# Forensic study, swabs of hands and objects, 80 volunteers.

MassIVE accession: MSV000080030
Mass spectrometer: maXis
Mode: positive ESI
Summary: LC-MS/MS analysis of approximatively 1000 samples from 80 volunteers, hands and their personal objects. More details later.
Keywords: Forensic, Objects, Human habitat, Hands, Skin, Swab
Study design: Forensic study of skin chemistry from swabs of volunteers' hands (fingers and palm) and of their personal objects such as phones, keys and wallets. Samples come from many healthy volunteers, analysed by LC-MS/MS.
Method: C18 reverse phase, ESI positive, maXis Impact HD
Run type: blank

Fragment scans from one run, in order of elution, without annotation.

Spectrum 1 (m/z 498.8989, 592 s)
# m/z,intensity
85.903,8
90.976,29
99.033,6
126.055,10
158.967,52
159.963,9
165.921,7
170.025,6
178.137,9
184.891,11
226.953,100
227.957,14
228.972,8
242.956,7
252.858,10
272.137,6
276.166,10
284.822,12
294.941,17
296.884,11
320.845,7
320.870,10
333.001,10
362.925,25
363.934,11
366.205,12
384.813,6
386.863,8
387.814,7
404.742,13
430.898,9
432.187,8
433.267,8
475.394,8
497.215,11
497.255,9

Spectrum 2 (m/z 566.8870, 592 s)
# m/z,intensity
90.973,20
122.052,15
158.962,41
160.112,15
160.137,20
172.110,19
212.764,33
212.976,10
226.951,100
227.191,16
227.881,18
227.947,20
233.087,19
244.849,14
265.959,13
293.962,15
294.941,18
324.871,14
338.110,14
362.935,55
362.977,14
363.934,15
393.279,17
404.942,19
430.914,59
431.068,11
431.861,17
432.973,11
456.170,18
498.903,18
549.324,17
561.542,12
563.589,20
564.306,18
564.377,11
564.604,17

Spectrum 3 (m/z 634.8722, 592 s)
# m/z,intensity
90.982,30
135.002,33
158.965,57
184.894,19
221.215,33
226.954,100
226.988,16
254.866,19
294.860,18
311.907,18
352.795,23
362.782,27
362.925,66
362.975,21
363.843,16
363.926,17
368.858,20
369.018,21
370.834,16
371.834,20
388.852,21
402.745,19
430.914,33
431.906,29
432.822,25
493.984,23
498.890,28
498.907,17
502.945,27
596.384,20
596.976,21
611.769,21
623.815,28
631.430,17
631.464,20
632.529,18

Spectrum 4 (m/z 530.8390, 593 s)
# m/z,intensity
90.974,48
120.989,21
147.012,24
158.968,75
175.907,31
205.919,19
217.930,14
226.952,100
227.950,25
227.971,26
229.978,35
230.243,12
257.007,14
258.817,19
265.965,21
267.120,13
295.102,18
296.908,15
318.954,16
333.164,14
347.977,14
348.136,24
348.812,30
362.930,41
363.093,22
371.263,11
394.798,31
394.901,18
395.221,22
397.013,15
397.817,21
444.926,19
461.813,22
465.151,23
511.473,21
529.330,21

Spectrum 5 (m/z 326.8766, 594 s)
# m/z,intensity
90.976,53
104.012,20
128.155,13
158.964,100
168.193,3
192.869,22
198.141,13
216.922,19
217.910,17
224.855,25
256.966,24
284.903,21
325.149,28
325.262,20

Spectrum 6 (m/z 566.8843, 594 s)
# m/z,intensity
89.058,24
158.962,39
176.980,16
204.993,29
226.949,100
226.985,33
227.945,22
230.880,15
266.910,24
282.271,20
294.936,33
294.966,18
295.075,27
327.874,22
341.096,16
359.881,14
362.924,54
363.175,26
366.400,21
371.172,14
371.252,23
392.854,20
427.893,14
430.834,26
430.911,99
431.234,22
455.908,17
499.353,27
499.919,16
518.806,21
527.778,20
530.247,20
541.873,23
564.076,17
565.337,27
565.380,16

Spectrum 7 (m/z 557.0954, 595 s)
# m/z,intensity
148.962,6
158.963,7
181.949,5
184.893,5
200.952,5
216.929,13
226.952,12
252.869,5
285.810,7
295.892,5
325.026,5
334.204,5
335.084,5
336.917,4
351.226,9
352.889,11
353.058,5
354.889,5
356.991,4
362.936,5
379.839,5
400.714,5
420.891,5
421.882,6
422.871,5
424.176,4
466.685,5
483.456,5
554.266,7
555.342,7
555.399,6
557.093,100

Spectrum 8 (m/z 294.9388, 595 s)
# m/z,intensity
88.033,2
90.895,17
90.975,36
104.010,12
123.966,6
145.988,14
158.963,50
158.995,14
160.966,17
194.931,10
206.122,21
226.746,10
226.951,100
228.963,20
249.966,13
250.881,10
267.017,11

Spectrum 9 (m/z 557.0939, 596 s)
# m/z,intensity
90.984,12
158.962,17
165.106,15
200.949,11
202.862,10
216.927,18
217.919,10
218.915,10
220.949,15
226.948,42
233.118,11
244.928,12
284.824,12
284.920,18
294.946,11
344.862,15
346.777,12
352.895,18
362.935,12
367.230,9
406.092,13
418.862,10
419.949,11
420.809,12
420.881,20
422.899,9
456.749,13
494.158,15
500.297,12
514.027,12
522.258,11
526.313,12
526.555,17
537.947,18
553.878,12
557.095,100

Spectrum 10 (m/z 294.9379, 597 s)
# m/z,intensity
90.874,14
90.977,62
91.001,15
158.964,100
159.047,10
159.969,31
160.931,10
176.964,11
202.047,9
212.148,13
222.868,12
226.872,12
226.905,6
226.952,59
227.003,16
227.066,13
227.952,7
228.963,13
236.845,7
244.956,13
275.197,11
278.136,13
279.165,15
293.125,14
293.238,10

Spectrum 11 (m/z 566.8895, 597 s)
# m/z,intensity
90.978,8
133.088,7
158.964,34
159.961,6
176.922,4
203.071,9
217.966,5
226.872,8
226.951,100
226.997,6
227.963,7
228.951,5
228.993,7
243.865,5
289.174,6
294.936,11
313.349,6
316.846,9
361.289,4
362.923,22
364.963,5
388.865,9
416.161,4
424.855,3
429.103,5
430.921,43
431.910,12
432.209,3
432.924,5
436.879,5
495.285,5
497.965,5
498.908,10
565.044,2
565.286,5
566.882,6

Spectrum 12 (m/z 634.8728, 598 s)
# m/z,intensity
131.025,13
158.964,18
160.893,12
168.136,21
184.881,13
199.088,22
216.926,20
226.948,100
235.101,14
263.137,20
272.945,15
298.857,16
306.072,20
362.920,27
362.975,18
363.937,26
395.842,12
397.220,15
422.895,19
430.834,14
430.918,16
431.913,15
493.870,11
494.957,15
498.915,12
523.062,12
534.871,16
545.808,24
560.347,12
563.840,18
567.859,16
567.897,20
628.392,24
631.710,23
632.465,19
633.265,15

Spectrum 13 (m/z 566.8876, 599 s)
# m/z,intensity
89.062,39
90.973,44
158.975,29
158.997,41
166.093,46
177.112,35
204.948,40
226.951,100
258.811,29
282.877,32
288.920,27
294.901,34
294.935,26
297.947,24
317.798,37
329.290,31
342.191,37
350.902,31
353.681,46
354.943,36
362.920,63
371.157,26
393.216,31
418.886,43
420.878,35
427.810,27
429.131,36
430.907,65
448.835,39
456.812,24
459.779,31
514.730,27
532.634,47
542.646,51
552.334,34
564.496,27

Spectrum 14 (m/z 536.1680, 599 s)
# m/z,intensity
90.979,38
133.087,40
139.046,44
145.081,37
149.051,40
189.037,32
239.095,43
265.016,39
281.047,53
283.041,38
285.004,29
294.881,30
299.060,92
301.060,29
311.869,29
318.802,46
328.965,31
343.888,29
344.984,31
350.891,42
354.205,40
362.033,32
380.292,30
415.049,30
468.816,34
488.847,30
489.814,32
502.758,33
503.112,79
503.164,41
504.106,100
519.138,35
520.142,32
520.147,38
521.490,40
533.291,35

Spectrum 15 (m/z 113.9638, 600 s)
# m/z,intensity
90.951,45
97.064,10
99.001,13
99.021,19
100.028,16
101.005,14
102.010,18
106.002,17
108.015,13
108.959,12
111.012,18
112.016,16
113.963,100

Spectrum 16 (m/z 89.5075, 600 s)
# m/z,intensity
78.000,8
79.000,6
79.017,21
80.019,6
82.996,8
86.007,13
86.938,6
86.954,6
87.004,100
